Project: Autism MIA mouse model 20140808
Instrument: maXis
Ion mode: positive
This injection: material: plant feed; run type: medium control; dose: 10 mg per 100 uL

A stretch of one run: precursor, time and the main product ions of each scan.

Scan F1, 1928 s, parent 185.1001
95.0904=509 | 100.1144=436 | 107.0855=409 | 114.9578=400 | 120.0325=536
125.9868=427 | 129.0245=500 | 143.9578=364 | 144.0007=555 | 155.0696=1000
156.0872=373 | 157.0179=382 | 157.0977=400 | 163.9592=527 | 164.0815=436
165.0842=436 | 166.9627=364 | 167.0366=418 | 172.9678=618 | 173.0280=473
176.0974=518 | 185.0996=873

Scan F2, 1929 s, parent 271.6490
124.9998=672 | 148.0020=589 | 158.9303=589 | 162.9674=658 | 165.0331=658
184.0758=644 | 190.1195=603 | 224.1053=1000 | 227.0824=672 | 228.0605=740
232.1244=822 | 245.2003=864 | 252.0620=644 | 253.0577=822 | 254.1485=699
254.9755=658 | 256.1742=685 | 257.1142=630 | 257.1684=603 | 263.9359=713
264.1880=562 | 269.1439=740

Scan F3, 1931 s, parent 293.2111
118.0750=92 | 140.8792=100 | 142.0194=116 | 152.1170=96 | 155.0180=88
163.1147=82 | 180.9604=94 | 191.1437=127 | 199.9178=110 | 216.1341=116
224.1725=84 | 231.9334=82 | 232.9341=120 | 237.1451=86 | 250.0891=84
262.9222=112 | 265.0648=94 | 265.1587=92 | 269.9116=114 | 277.2177=122
282.0670=90 | 293.2108=1000

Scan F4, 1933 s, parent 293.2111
82.9195=167 | 100.9280=140 | 119.0915=177 | 136.0396=177 | 139.0322=157
147.9851=163 | 151.1104=143 | 158.9403=167 | 159.1183=153 | 165.0944=167
194.1250=210 | 197.9373=147 | 224.0147=160 | 231.1798=150 | 235.0943=170
236.0987=147 | 244.9636=173 | 249.1496=180 | 268.1402=180 | 275.1650=147
277.2127=223 | 293.2113=1000

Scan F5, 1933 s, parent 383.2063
109.1017=263 | 131.0020=303 | 236.1507=274 | 267.8666=303 | 269.1116=280
285.8643=269 | 291.0291=417 | 298.8785=394 | 300.0970=269 | 317.6815=309
326.0310=280 | 334.1753=269 | 335.1917=606 | 339.0658=314 | 342.7049=309
344.2309=337 | 353.2059=491 | 360.6742=366 | 361.1789=303 | 380.1915=297
381.2037=274 | 383.2073=1000

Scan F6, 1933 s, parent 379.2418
104.0732=127 | 170.9959=108 | 177.1599=113 | 181.1049=106 | 196.8977=122
225.1414=113 | 262.8932=141 | 290.9206=108 | 317.1777=327 | 318.2001=108
333.1726=182 | 335.1869=214 | 336.1916=194 | 338.1654=113 | 345.2945=120
354.2084=203 | 359.6776=138 | 360.1861=143 | 360.2512=104 | 362.1488=122
371.2162=111 | 379.2440=1000

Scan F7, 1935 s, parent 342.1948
131.0038=163 | 158.9278=136 | 161.9965=128 | 174.8538=146 | 181.0836=143
181.1210=133 | 190.0839=131 | 205.0204=136 | 241.1251=254 | 249.1811=136
259.1242=141 | 263.2289=210 | 275.7099=123 | 287.1310=220 | 304.2321=128
305.1420=173 | 305.1800=126 | 322.1553=333 | 322.6606=163 | 323.1566=200
336.2372=123 | 342.1969=1000

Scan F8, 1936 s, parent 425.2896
121.1041=416 | 128.0797=408 | 149.0274=656 | 158.0290=472 | 161.1330=400
219.1418=408 | 240.1009=440 | 263.2399=800 | 264.2464=504 | 277.1484=416
303.9166=424 | 320.1610=432 | 331.2592=432 | 337.1972=416 | 339.2256=576
353.1965=880 | 359.2569=632 | 361.2639=424 | 367.2845=496 | 399.1221=400
423.2473=600 | 425.2900=1000

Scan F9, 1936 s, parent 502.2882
124.9967=289 | 164.0116=289 | 184.0756=505 | 205.1885=289 | 226.9957=289
282.1306=322 | 337.1915=317 | 339.1540=289 | 339.2162=306 | 342.1895=1000
342.6904=300 | 360.1820=444 | 360.6797=389 | 361.1697=289 | 415.1621=306
459.2744=344 | 487.3175=317 | 488.6971=344 | 490.5940=311 | 499.4598=333
500.2847=361 | 502.2895=378

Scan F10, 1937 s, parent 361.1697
112.9895=368 | 119.0865=368 | 130.9985=688 | 147.0309=456 | 156.0353=496
175.1115=392 | 179.9745=424 | 184.0908=528 | 193.1287=360 | 204.1072=536
229.1160=360 | 237.0594=440 | 239.1036=432 | 279.1584=1000 | 319.2107=520
320.8801=416 | 330.8539=424 | 330.8901=496 | 333.6781=376 | 336.1788=376
351.6993=480 | 358.3851=392

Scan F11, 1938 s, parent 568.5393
146.1568=303 | 169.1649=348 | 170.1529=381 | 184.0712=536 | 205.1944=284
213.1677=316 | 240.1285=303 | 250.2024=297 | 279.2371=516 | 298.3047=290
312.2001=303 | 322.8677=323 | 339.0915=297 | 349.2307=355 | 408.2368=355
419.7621=381 | 441.7666=335 | 461.7611=426 | 476.2202=277 | 516.7396=406
549.1151=290 | 568.5438=1000

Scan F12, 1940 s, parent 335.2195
119.0843=207 | 153.0359=207 | 199.0666=191 | 206.1268=180 | 209.1216=168
209.2166=180 | 210.9693=184 | 213.1590=215 | 220.0376=195 | 222.8404=203
225.0788=207 | 242.9165=180 | 249.1768=191 | 251.9863=188 | 265.1490=195
287.1605=207 | 294.6779=191 | 311.1292=188 | 317.1784=172 | 322.7150=195
333.2043=1000 | 335.2194=727
